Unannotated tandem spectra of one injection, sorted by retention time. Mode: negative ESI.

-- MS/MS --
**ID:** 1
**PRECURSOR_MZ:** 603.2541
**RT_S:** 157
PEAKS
	MZ 567.251 INT 60
	MZ 565.244 INT 100
	MZ 549.186 INT 20
	MZ 521.270 INT 20
	MZ 503.328 INT 20
	MZ 487.288 INT 20
	MZ 485.214 INT 20
	MZ 483.164 INT 20
	MZ 468.150 INT 40
	MZ 458.248 INT 40
	MZ 442.176 INT 40
	MZ 335.097 INT 20
	MZ 279.029 INT 20
	MZ 182.926 INT 20
	MZ 154.004 INT 20
	MZ 152.998 INT 40
	MZ 124.991 INT 20
	MZ 122.977 INT 20

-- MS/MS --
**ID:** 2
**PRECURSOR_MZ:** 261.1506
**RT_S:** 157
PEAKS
	MZ 129.080 INT 43
	MZ 124.975 INT 50
	MZ 124.032 INT 43
	MZ 110.002 INT 50
	MZ 109.034 INT 43
	MZ 108.044 INT 43
	MZ 99.057 INT 43
	MZ 98.026 INT 43
	MZ 97.034 INT 50
	MZ 96.020 INT 43
	MZ 93.039 INT 50
	MZ 83.012 INT 43
	MZ 80.960 INT 50
	MZ 79.954 INT 50
	MZ 74.986 INT 43
	MZ 61.991 INT 43
	MZ 59.013 INT 100
	MZ 58.036 INT 43

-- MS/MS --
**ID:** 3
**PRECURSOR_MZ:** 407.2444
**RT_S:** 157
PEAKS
	MZ 371.136 INT 100
	MZ 369.141 INT 100
	MZ 256.030 INT 100
	MZ 223.024 INT 100
	MZ 206.003 INT 100
	MZ 163.021 INT 100
	MZ 155.077 INT 100
	MZ 137.988 INT 100
	MZ 128.035 INT 100
	MZ 124.992 INT 86
	MZ 124.011 INT 100
	MZ 121.066 INT 86
	MZ 92.923 INT 100
	MZ 87.004 INT 100
	MZ 83.037 INT 86
	MZ 79.954 INT 100
	MZ 61.991 INT 86
	MZ 59.017 INT 100

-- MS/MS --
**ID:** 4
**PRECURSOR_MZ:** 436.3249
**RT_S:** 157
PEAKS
	MZ 400.228 INT 33
	MZ 400.051 INT 33
	MZ 329.076 INT 33
	MZ 277.229 INT 33
	MZ 255.230 INT 100
	MZ 224.066 INT 33
	MZ 215.105 INT 33
	MZ 192.009 INT 33
	MZ 191.023 INT 33
	MZ 166.080 INT 33
	MZ 148.051 INT 33
	MZ 130.019 INT 33
	MZ 124.987 INT 33
	MZ 122.978 INT 100
	MZ 79.955 INT 29
	MZ 59.013 INT 29
	MZ 57.030 INT 33
	MZ 41.997 INT 29

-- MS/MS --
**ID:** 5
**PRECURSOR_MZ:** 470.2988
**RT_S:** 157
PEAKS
	MZ 434.149 INT 18
	MZ 376.205 INT 18
	MZ 374.161 INT 18
	MZ 267.229 INT 18
	MZ 256.242 INT 18
	MZ 255.224 INT 100
	MZ 253.221 INT 53
	MZ 226.033 INT 35
	MZ 174.095 INT 15
	MZ 172.076 INT 15
	MZ 166.061 INT 18
	MZ 163.997 INT 15
	MZ 163.012 INT 15
	MZ 154.037 INT 15
	MZ 151.996 INT 15
	MZ 134.072 INT 88
	MZ 124.004 INT 18
	MZ 41.996 INT 15

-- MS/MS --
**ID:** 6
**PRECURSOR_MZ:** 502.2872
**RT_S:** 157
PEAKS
	MZ 502.292 INT 100
	MZ 466.157 INT 50
	MZ 277.215 INT 100
	MZ 258.042 INT 50
	MZ 255.242 INT 100
	MZ 242.036 INT 50
	MZ 227.067 INT 100
	MZ 124.989 INT 43
	MZ 123.973 INT 43
	MZ 122.978 INT 50
	MZ 118.048 INT 43
	MZ 117.929 INT 43
	MZ 94.925 INT 43
	MZ 80.919 INT 43
	MZ 79.963 INT 43
	MZ 70.065 INT 43
	MZ 61.988 INT 43
	MZ 57.030 INT 43

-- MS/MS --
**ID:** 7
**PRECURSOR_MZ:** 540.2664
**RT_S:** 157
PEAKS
	MZ 504.205 INT 50
	MZ 502.125 INT 50
	MZ 474.229 INT 50
	MZ 464.148 INT 50
	MZ 460.226 INT 50
	MZ 444.247 INT 50
	MZ 423.160 INT 50
	MZ 416.196 INT 50
	MZ 372.196 INT 50
	MZ 340.126 INT 50
	MZ 329.252 INT 100
	MZ 296.053 INT 50
	MZ 277.220 INT 100
	MZ 242.112 INT 50
	MZ 141.014 INT 50
	MZ 140.077 INT 50
	MZ 122.975 INT 100
	MZ 119.943 INT 50

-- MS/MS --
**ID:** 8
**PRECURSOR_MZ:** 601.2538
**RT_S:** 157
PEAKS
	MZ 565.244 INT 100
	MZ 557.171 INT 10
	MZ 542.138 INT 20
	MZ 528.098 INT 10
	MZ 527.249 INT 10
	MZ 521.193 INT 10
	MZ 493.199 INT 10
	MZ 459.009 INT 10
	MZ 456.231 INT 10
	MZ 400.158 INT 10
	MZ 357.126 INT 10
	MZ 311.160 INT 10
	MZ 267.105 INT 10
	MZ 195.937 INT 10
	MZ 152.991 INT 10
	MZ 137.986 INT 20
	MZ 134.900 INT 10
	MZ 122.977 INT 10

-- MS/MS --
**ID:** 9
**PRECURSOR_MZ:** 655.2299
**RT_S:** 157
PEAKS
	MZ 619.206 INT 100
	MZ 605.363 INT 10
	MZ 587.190 INT 20
	MZ 579.093 INT 20
	MZ 575.261 INT 10
	MZ 565.194 INT 10
	MZ 551.094 INT 10
	MZ 543.205 INT 50
	MZ 535.165 INT 10
	MZ 519.100 INT 10
	MZ 515.214 INT 30
	MZ 487.359 INT 8
	MZ 485.217 INT 10
	MZ 256.237 INT 10
	MZ 215.027 INT 8
	MZ 207.015 INT 8
	MZ 200.018 INT 8
	MZ 140.980 INT 10

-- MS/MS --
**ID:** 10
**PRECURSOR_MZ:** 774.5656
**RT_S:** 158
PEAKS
	MZ 756.519 INT 100
	MZ 756.225 INT 17
	MZ 738.369 INT 17
	MZ 730.281 INT 17
	MZ 724.429 INT 33
	MZ 722.509 INT 17
	MZ 700.405 INT 17
	MZ 699.260 INT 17
	MZ 698.243 INT 17
	MZ 621.233 INT 14
	MZ 619.241 INT 33
	MZ 587.194 INT 17
	MZ 575.221 INT 17
	MZ 571.422 INT 17
	MZ 543.176 INT 17
	MZ 525.205 INT 17
	MZ 337.233 INT 33
	MZ 122.974 INT 33

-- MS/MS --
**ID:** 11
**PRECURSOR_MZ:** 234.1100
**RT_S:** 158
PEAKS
	MZ 152.048 INT 33
	MZ 150.030 INT 33
	MZ 140.012 INT 33
	MZ 136.042 INT 67
	MZ 128.040 INT 67
	MZ 124.011 INT 33
	MZ 112.043 INT 100
	MZ 108.024 INT 33
	MZ 100.043 INT 67
	MZ 95.016 INT 67
	MZ 86.028 INT 29
	MZ 84.047 INT 29
	MZ 80.967 INT 33
	MZ 75.010 INT 29
	MZ 70.003 INT 29
	MZ 67.022 INT 29
	MZ 61.988 INT 29
	MZ 59.015 INT 67

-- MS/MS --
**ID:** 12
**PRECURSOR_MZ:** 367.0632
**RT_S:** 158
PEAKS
	MZ 122.977 INT 100
	MZ 94.981 INT 8
	MZ 79.958 INT 9

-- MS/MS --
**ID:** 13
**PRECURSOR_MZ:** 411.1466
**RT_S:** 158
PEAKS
	MZ 167.036 INT 4
	MZ 155.047 INT 4
	MZ 122.977 INT 100
	MZ 94.984 INT 5
	MZ 79.959 INT 7

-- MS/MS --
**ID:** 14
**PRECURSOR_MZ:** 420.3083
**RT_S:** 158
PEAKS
	MZ 402.148 INT 25
	MZ 384.177 INT 25
	MZ 376.233 INT 25
	MZ 376.018 INT 25
	MZ 366.223 INT 25
	MZ 283.091 INT 25
	MZ 277.215 INT 25
	MZ 258.054 INT 50
	MZ 241.221 INT 50
	MZ 224.059 INT 50
	MZ 204.073 INT 25
	MZ 178.053 INT 25
	MZ 175.999 INT 25
	MZ 137.037 INT 25
	MZ 134.077 INT 25
	MZ 124.992 INT 25
	MZ 122.974 INT 100
	MZ 41.999 INT 25

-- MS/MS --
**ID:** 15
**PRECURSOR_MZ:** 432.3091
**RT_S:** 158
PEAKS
	MZ 414.149 INT 25
	MZ 396.182 INT 25
	MZ 366.126 INT 25
	MZ 253.221 INT 50
	MZ 206.007 INT 25
	MZ 187.998 INT 25
	MZ 140.982 INT 25
	MZ 137.985 INT 25
	MZ 134.074 INT 25
	MZ 124.994 INT 25
	MZ 122.977 INT 75
	MZ 122.023 INT 21
	MZ 114.035 INT 21
	MZ 91.059 INT 21
	MZ 78.988 INT 21
	MZ 74.994 INT 21
	MZ 61.989 INT 100
	MZ 59.013 INT 25

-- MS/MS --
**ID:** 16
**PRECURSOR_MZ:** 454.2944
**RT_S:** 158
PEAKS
	MZ 436.198 INT 33
	MZ 418.168 INT 33
	MZ 372.182 INT 67
	MZ 299.918 INT 29
	MZ 298.205 INT 29
	MZ 275.204 INT 100
	MZ 251.192 INT 67
	MZ 242.108 INT 33
	MZ 210.035 INT 33
	MZ 201.105 INT 33
	MZ 186.081 INT 33
	MZ 149.990 INT 33
	MZ 134.071 INT 33
	MZ 124.989 INT 33
	MZ 122.983 INT 67
	MZ 63.964 INT 29
	MZ 61.990 INT 33
	MZ 59.016 INT 33

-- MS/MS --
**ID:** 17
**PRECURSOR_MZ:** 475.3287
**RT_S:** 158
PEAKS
	MZ 379.163 INT 67
	MZ 347.134 INT 67
	MZ 329.135 INT 67
	MZ 266.114 INT 33
	MZ 235.090 INT 33
	MZ 215.081 INT 67
	MZ 210.100 INT 33
	MZ 208.025 INT 33
	MZ 186.062 INT 33
	MZ 144.871 INT 33
	MZ 143.047 INT 67
	MZ 124.989 INT 100
	MZ 122.971 INT 33
	MZ 119.047 INT 33
	MZ 79.959 INT 33
	MZ 78.918 INT 33
	MZ 71.991 INT 33
	MZ 59.013 INT 33

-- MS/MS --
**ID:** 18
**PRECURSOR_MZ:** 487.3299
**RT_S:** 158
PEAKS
	MZ 475.179 INT 36
	MZ 451.328 INT 100
	MZ 451.128 INT 18
	MZ 443.132 INT 18
	MZ 335.166 INT 15
	MZ 330.043 INT 15
	MZ 329.242 INT 15
	MZ 326.143 INT 15
	MZ 301.061 INT 15
	MZ 243.019 INT 36
	MZ 214.834 INT 15
	MZ 201.073 INT 15
	MZ 200.044 INT 18
	MZ 195.049 INT 15
	MZ 181.129 INT 15
	MZ 124.983 INT 18
	MZ 122.983 INT 36
	MZ 116.933 INT 36

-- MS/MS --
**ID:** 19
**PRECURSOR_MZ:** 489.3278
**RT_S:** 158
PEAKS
	MZ 487.297 INT 100
	MZ 453.337 INT 11
	MZ 453.160 INT 6
	MZ 451.349 INT 11
	MZ 435.286 INT 6
	MZ 380.168 INT 6
	MZ 245.063 INT 6
	MZ 195.951 INT 6
	MZ 126.910 INT 11
	MZ 122.975 INT 28
	MZ 100.040 INT 5
	MZ 96.919 INT 5
	MZ 92.927 INT 5
	MZ 83.047 INT 5
	MZ 79.956 INT 6
	MZ 78.918 INT 5
	MZ 73.032 INT 5
	MZ 61.991 INT 6

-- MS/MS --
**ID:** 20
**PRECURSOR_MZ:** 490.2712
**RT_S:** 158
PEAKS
	MZ 453.277 INT 33
	MZ 452.314 INT 33
	MZ 440.243 INT 33
	MZ 410.169 INT 67
	MZ 311.178 INT 67
	MZ 275.209 INT 100
	MZ 224.072 INT 33
	MZ 202.013 INT 33
	MZ 178.005 INT 33
	MZ 134.077 INT 100
	MZ 122.977 INT 67
	MZ 119.977 INT 67
	MZ 94.926 INT 100
	MZ 92.931 INT 67
	MZ 89.965 INT 29
	MZ 79.956 INT 67
	MZ 74.024 INT 29
	MZ 59.011 INT 33

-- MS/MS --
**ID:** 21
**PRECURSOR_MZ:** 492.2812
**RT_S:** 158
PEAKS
	MZ 490.314 INT 67
	MZ 456.172 INT 33
	MZ 454.283 INT 33
	MZ 432.379 INT 33
	MZ 410.177 INT 33
	MZ 301.200 INT 33
	MZ 287.959 INT 29
	MZ 285.116 INT 29
	MZ 282.970 INT 29
	MZ 277.215 INT 100
	MZ 275.193 INT 67
	MZ 248.099 INT 33
	MZ 136.068 INT 33
	MZ 134.072 INT 67
	MZ 123.973 INT 33
	MZ 122.983 INT 67
	MZ 94.921 INT 67
	MZ 92.931 INT 67

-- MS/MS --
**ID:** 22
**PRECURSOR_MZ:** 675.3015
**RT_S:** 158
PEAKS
	MZ 657.268 INT 100
	MZ 643.250 INT 40
	MZ 639.261 INT 40
	MZ 625.236 INT 40
	MZ 617.274 INT 40
	MZ 599.235 INT 40
	MZ 595.210 INT 20
	MZ 581.240 INT 20
	MZ 579.209 INT 20
	MZ 571.285 INT 20
	MZ 492.233 INT 20
	MZ 491.983 INT 20
	MZ 432.368 INT 40
	MZ 295.078 INT 20
	MZ 253.017 INT 20
	MZ 232.096 INT 20
	MZ 122.977 INT 20
	MZ 92.931 INT 20

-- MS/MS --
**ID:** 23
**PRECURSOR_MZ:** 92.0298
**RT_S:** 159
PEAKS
	MZ 92.028 INT 60
	MZ 90.014 INT 17
	MZ 65.014 INT 100
	MZ 64.007 INT 20
	MZ 59.013 INT 20
	MZ 41.017 INT 17

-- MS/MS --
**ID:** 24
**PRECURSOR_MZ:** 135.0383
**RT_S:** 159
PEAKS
	MZ 99.925 INT 8
	MZ 92.025 INT 100
	MZ 66.010 INT 14
	MZ 65.016 INT 42

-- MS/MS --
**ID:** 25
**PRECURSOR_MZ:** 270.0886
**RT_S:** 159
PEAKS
	MZ 155.087 INT 50
	MZ 136.004 INT 100
	MZ 113.036 INT 43
	MZ 112.042 INT 43
	MZ 109.006 INT 50
	MZ 108.012 INT 50
	MZ 100.051 INT 43
	MZ 95.985 INT 43
	MZ 94.981 INT 43
	MZ 93.035 INT 43
	MZ 88.041 INT 50
	MZ 86.992 INT 43
	MZ 80.971 INT 43
	MZ 79.960 INT 43
	MZ 66.008 INT 43
	MZ 52.023 INT 43
	MZ 44.015 INT 43
	MZ 41.998 INT 50

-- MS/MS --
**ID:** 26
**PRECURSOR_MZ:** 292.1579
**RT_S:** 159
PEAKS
	MZ 233.986 INT 33
	MZ 184.072 INT 33
	MZ 156.064 INT 33
	MZ 137.983 INT 33
	MZ 124.008 INT 33
	MZ 122.978 INT 33
	MZ 111.021 INT 100
	MZ 98.019 INT 33
	MZ 96.923 INT 33
	MZ 94.926 INT 100
	MZ 86.024 INT 33
	MZ 75.001 INT 29
	MZ 74.029 INT 33
	MZ 71.991 INT 29
	MZ 61.990 INT 67
	MZ 59.012 INT 29
	MZ 57.976 INT 29
	MZ 43.020 INT 29

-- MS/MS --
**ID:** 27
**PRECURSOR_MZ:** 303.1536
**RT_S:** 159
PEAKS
	MZ 243.060 INT 13
	MZ 200.056 INT 23
	MZ 182.038 INT 5
	MZ 153.026 INT 5
	MZ 152.036 INT 17
	MZ 140.034 INT 6
	MZ 135.036 INT 8
	MZ 132.028 INT 5
	MZ 130.085 INT 6
	MZ 122.975 INT 11
	MZ 111.019 INT 100
	MZ 110.024 INT 83
	MZ 92.928 INT 46
	MZ 82.033 INT 5
	MZ 61.988 INT 5
	MZ 59.014 INT 5
	MZ 41.998 INT 35

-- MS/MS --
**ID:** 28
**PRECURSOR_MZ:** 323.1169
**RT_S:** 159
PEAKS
	MZ 269.112 INT 8
	MZ 237.077 INT 8
	MZ 200.060 INT 8
	MZ 128.893 INT 8
	MZ 124.044 INT 8
	MZ 122.975 INT 8
	MZ 111.018 INT 27
	MZ 110.059 INT 8
	MZ 100.040 INT 8
	MZ 92.929 INT 12
	MZ 82.027 INT 4
	MZ 80.964 INT 4
	MZ 80.049 INT 4
	MZ 79.938 INT 4
	MZ 78.918 INT 100
	MZ 61.984 INT 4
	MZ 59.018 INT 4
	MZ 58.030 INT 4

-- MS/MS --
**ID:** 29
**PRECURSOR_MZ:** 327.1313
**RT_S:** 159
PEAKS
	MZ 291.197 INT 37
	MZ 229.145 INT 92
	MZ 221.120 INT 37
	MZ 211.136 INT 100
	MZ 183.133 INT 37
	MZ 171.104 INT 96
	MZ 144.064 INT 61
	MZ 135.047 INT 37
	MZ 134.046 INT 49
	MZ 131.037 INT 25
	MZ 130.086 INT 49
	MZ 111.080 INT 25
	MZ 100.039 INT 37
	MZ 94.922 INT 25
	MZ 85.029 INT 25
	MZ 83.049 INT 37
	MZ 81.069 INT 25
	MZ 80.916 INT 37

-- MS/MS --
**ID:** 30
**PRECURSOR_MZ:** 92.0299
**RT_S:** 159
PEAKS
	MZ 65.015 INT 100
	MZ 64.008 INT 15
	MZ 59.015 INT 6
	MZ 50.003 INT 6
	MZ 41.013 INT 6

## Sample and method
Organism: Haliotis discus hannai
Mass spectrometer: ABI Sciex 5600 TripleTOF
Study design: Juvenile Pacific abalone were acclimated at 10 °C or 30 °C for 62 days, then exposed to acute 31 °C heat stress. Hepatopancreas metabolomes were compared before and after heat exposure to study metabolic adaptation to heat.
Acclimation: 30 °C for 62 days
Treatment: 31 °C acute heat for 3 hours
Method: negative ion mode, HILIC
Material: hepatopancreas
Run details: chromatography: HILIC; Acquity UPLC BEH Amide (100 x 2.1mm, 1.7µm)
Study: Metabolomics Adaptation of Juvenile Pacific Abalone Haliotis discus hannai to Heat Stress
